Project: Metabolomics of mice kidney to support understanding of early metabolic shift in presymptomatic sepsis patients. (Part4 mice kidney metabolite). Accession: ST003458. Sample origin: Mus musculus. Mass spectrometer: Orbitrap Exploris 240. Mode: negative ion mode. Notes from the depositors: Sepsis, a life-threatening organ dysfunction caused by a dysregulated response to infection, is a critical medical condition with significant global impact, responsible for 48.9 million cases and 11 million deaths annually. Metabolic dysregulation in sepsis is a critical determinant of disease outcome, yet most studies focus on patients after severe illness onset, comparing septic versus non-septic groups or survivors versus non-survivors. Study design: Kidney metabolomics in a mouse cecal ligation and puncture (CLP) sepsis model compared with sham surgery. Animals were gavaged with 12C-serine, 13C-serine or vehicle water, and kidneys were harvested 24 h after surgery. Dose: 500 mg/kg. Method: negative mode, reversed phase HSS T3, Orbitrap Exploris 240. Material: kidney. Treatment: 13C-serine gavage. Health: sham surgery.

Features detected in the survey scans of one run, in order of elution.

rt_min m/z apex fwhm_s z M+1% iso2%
8.04 398.887 4.3e4 68 - - -
8.05 429.988 1.9e5 3 - - -
8.05 419.959 1.7e5 3 - - -
8.05 194.082 8.8e4 3 - - -
8.05 393.894 4.4e4 57 - - -
8.06 243.160 1.6e5 3 - - -
8.07 476.776 1.2e5 90 - - -
8.07 502.224 5.1e4 13 - - -
8.08 492.195 9.0e4 8 - - -
8.09 601.323 1.1e5 3 - - -
8.09 316.875 7.2e4 54 - - -
8.09 194.924 6.4e4 74 - - -
8.09 426.829 5.0e4 81 - - -
8.10 326.903 3.5e5 87 - - -
8.10 487.994 5.6e4 3 - - -
8.10 576.862 5.3e4 60 - - -
8.11 258.916 3.2e5 90 - - -
8.11 390.044 2.6e5 3 - - -
8.11 380.015 2.4e5 3 - - -
8.11 334.010 1.8e5 3 - - -
8.11 344.038 1.4e5 3 - - -
8.11 362.049 9.6e4 3 - - -
8.11 369.986 9.0e4 3 - - -
8.11 382.012 8.7e4 3 - - -
8.11 337.861 7.3e4 55 - - -
8.11 153.900 6.1e4 63 - - -
8.13 227.165 1.2e5 4 - - -
8.13 346.054 1.2e5 4 - - -
8.13 336.025 1.0e5 3 - - -
8.13 394.085 6.6e4 3 - - -
8.13 526.850 5.0e4 59 - - -
8.14 411.305 1.6e5 3 - - -
8.14 601.762 5.9e4 61 - - -
8.14 482.166 5.7e4 10 - - -
8.15 162.893 5.4e4 53 - - -
8.15 330.899 4.3e4 32 - - -
8.17 540.821 1.7e5 80 - - -
8.17 223.901 9.7e4 30 - - -
8.17 289.895 4.4e4 58 - - -
8.18 411.881 5.8e4 66 - - -
8.18 284.878 5.3e4 7 - - -
8.19 200.859 2.8e5 6 - - -
8.19 212.911 2.4e5 14 - - -
8.19 163.897 1.8e5 49 - - -
8.19 121.905 1.4e5 18 - - -
8.19 83.931 1.2e5 14 - - -
8.19 312.836 1.2e5 8 - - -
8.19 201.867 1.1e5 5 - - -
8.19 222.841 8.4e4 5 - - -
8.19 225.799 7.8e4 7 - - -
8.19 199.851 7.0e4 23 - - -
8.19 86.947 6.9e4 16 - - -
8.19 197.924 6.9e4 13 - - -
8.19 198.932 6.8e4 28 - - -
8.19 131.935 6.7e4 12 - - -
8.19 174.951 6.7e4 65 - - -
8.19 229.862 5.2e4 47 - - -
8.19 406.862 4.3e4 59 - - -
8.19 115.903 4.2e4 9 - - -
8.20 165.894 5.9e4 59 - - -
8.20 295.137 5.0e4 7 - - -
8.21 219.863 1.5e5 56 - - -
8.21 482.790 8.6e4 78 - - -
8.21 439.888 7.3e4 34 - - -
8.21 222.950 7.0e4 57 - - -
8.21 511.793 6.0e4 61 - - -
8.21 670.779 5.7e4 42 - - -
8.21 175.962 4.8e4 56 - - -
8.22 248.904 2.9e5 57 - - -
8.22 620.764 8.3e4 77 - - -
8.22 304.908 7.9e4 44 - - -
8.22 453.787 5.2e4 57 - - -
8.22 534.781 4.9e4 81 - - -
8.22 556.816 4.9e4 68 - - -
8.22 172.909 4.5e4 41 - - -
8.22 163.978 4.4e4 29 - - -
8.22 754.739 4.2e4 59 - - -
8.24 194.082 3.4e5 3 - - -
8.24 456.861 1.4e5 66 - - -
8.24 420.841 1.3e5 61 - - -
8.24 114.918 1.1e5 51 - - -
8.24 488.828 8.7e4 67 - - -
8.24 511.827 6.0e4 22 - - -
8.24 473.836 5.9e4 34 - - -
8.26 378.918 1.2e5 71 - - -
8.27 556.764 4.9e4 55 - - -
8.27 324.881 4.7e4 47 - - -
8.27 554.719 4.6e4 69 - - -
8.28 470.979 2.4e5 3 1 39 -
8.28 456.006 1.6e5 3 - - -
8.28 525.989 1.5e5 3 - - -
8.28 349.836 9.0e4 35 - - -
8.28 446.906 7.8e4 66 - - -
8.28 451.967 7.0e4 3 - - -
8.29 618.763 1.3e5 78 1 31 -
8.29 474.834 1.3e5 77 - - -
8.29 444.021 7.3e4 3 - - -
8.29 686.752 6.4e4 71 - - -
8.29 676.796 5.8e4 19 - - -
8.29 88.933 5.4e4 31 - - -
8.30 185.845 9.2e4 36 - - -
8.30 328.828 7.9e4 30 - - -
8.30 589.761 5.0e4 71 - - -
8.32 226.966 8.9e4 73 - - -
8.32 602.792 6.9e4 65 - - -
8.32 465.787 5.7e4 50 - - -
8.32 470.838 5.6e4 69 - - -
8.32 496.790 4.3e4 58 - - -
8.33 223.901 9.0e4 7 - - -
8.33 193.857 7.5e4 33 - - -
8.33 458.862 5.0e4 32 - - -
8.33 604.792 4.6e4 40 - - -
8.35 281.902 8.4e4 45 - - -
8.35 343.213 4.9e4 3 - - -
8.36 157.900 3.0e5 58 - - -
8.36 186.904 2.4e5 62 - - -
8.36 183.856 1.7e5 17 - - -
8.36 241.914 1.6e5 15 - - -
8.36 242.887 8.3e4 55 - - -
8.36 174.926 8.0e4 27 - - -
8.36 143.914 7.6e4 5 - - -
8.36 259.872 6.8e4 34 - - -
8.36 120.908 6.1e4 19 - - -
8.36 292.883 5.0e4 30 - - -
8.36 132.923 4.4e4 61 - - -
8.37 238.937 1.3e5 50 - - -
8.37 131.952 8.4e4 63 - - -
8.37 656.715 7.9e4 49 - - -
8.37 624.754 4.8e4 59 - - -
8.37 126.874 4.5e4 28 - - -
8.38 122.894 1.0e5 53 - - -
8.38 219.951 9.4e4 37 - - -
8.38 106.944 6.6e4 28 - - -
8.38 210.884 5.1e4 59 - - -
8.39 171.886 4.8e4 45 - - -
8.40 123.902 1.9e5 60 - - -
8.40 212.921 5.3e4 47 - - -
8.40 437.221 5.2e4 3 - - -
8.40 508.875 5.2e4 54 - - -
8.41 343.260 2.9e5 3 1 20 -
8.41 243.890 1.7e5 61 - - -
8.42 203.886 2.7e5 56 - - -
8.42 236.929 1.4e5 59 - - -
8.42 216.864 1.1e5 42 - - -
8.42 371.901 1.0e5 69 - - -
8.42 191.860 8.2e4 46 - - -
8.42 142.929 5.7e4 27 - - -
8.42 593.795 4.9e4 67 - - -
8.42 271.893 4.5e4 61 - - -
8.43 242.944 2.0e5 74 - - -
8.43 328.213 1.8e5 3 - - -
8.43 286.051 1.5e5 3 - - -
8.43 542.822 8.5e4 69 - - -
8.43 207.968 6.0e4 61 - - -
8.43 660.824 4.9e4 63 - - -
8.43 201.859 4.8e4 14 - - -
8.44 534.804 1.1e5 65 - - -
8.44 205.014 5.2e4 28 - - -
8.44 220.896 5.1e4 51 - - -
8.44 205.883 4.9e4 60 - - -
8.46 150.877 1.5e5 54 - - -
8.46 174.908 6.1e4 51 - - -
8.46 146.935 6.1e4 59 - - -
8.46 143.932 5.1e4 45 - - -
8.47 223.901 1.2e5 9 - - -
8.48 161.850 1.4e5 51 - - -
8.48 524.849 1.1e5 69 - - -
8.48 299.234 8.5e4 4 - - -
8.48 235.858 6.4e4 51 - - -
8.48 165.933 5.1e4 50 - - -
8.49 209.834 1.4e5 50 - - -
8.49 230.843 1.3e5 45 - - -
8.49 219.951 9.1e4 11 - - -
8.50 333.135 2.6e5 3 - - -
8.50 289.934 2.3e5 58 - - -
8.50 350.125 1.3e5 3 - - -
8.50 401.123 1.1e5 3 - - -
8.50 387.286 7.8e4 3 - - -
8.50 479.066 4.7e4 3 - - -
8.51 228.846 2.0e5 48 - - -
8.51 226.892 1.9e5 55 - - -
8.51 159.897 1.6e5 56 - - -
8.51 163.847 1.5e5 49 - - -
8.51 133.907 1.4e5 58 - - -
8.51 176.875 7.2e4 19 - - -
8.51 269.877 7.2e4 37 - - -
8.51 235.827 6.8e4 38 - - -
8.51 215.934 4.7e4 47 - - -
8.51 297.864 4.7e4 24 - - -
8.51 271.874 4.3e4 52 - - -
8.51 355.158 4.2e4 7 - - -
8.52 253.919 1.6e5 65 - - -
8.52 517.968 1.1e5 3 - - -
8.52 136.902 7.0e4 20 - - -
8.52 219.845 5.6e4 41 - - -
8.52 207.976 5.1e4 52 - - -
8.52 164.836 4.9e4 61 - - -
8.53 180.900 3.2e5 159 - - -
8.53 158.908 2.0e5 58 - - -
8.53 233.861 9.5e4 57 - - -
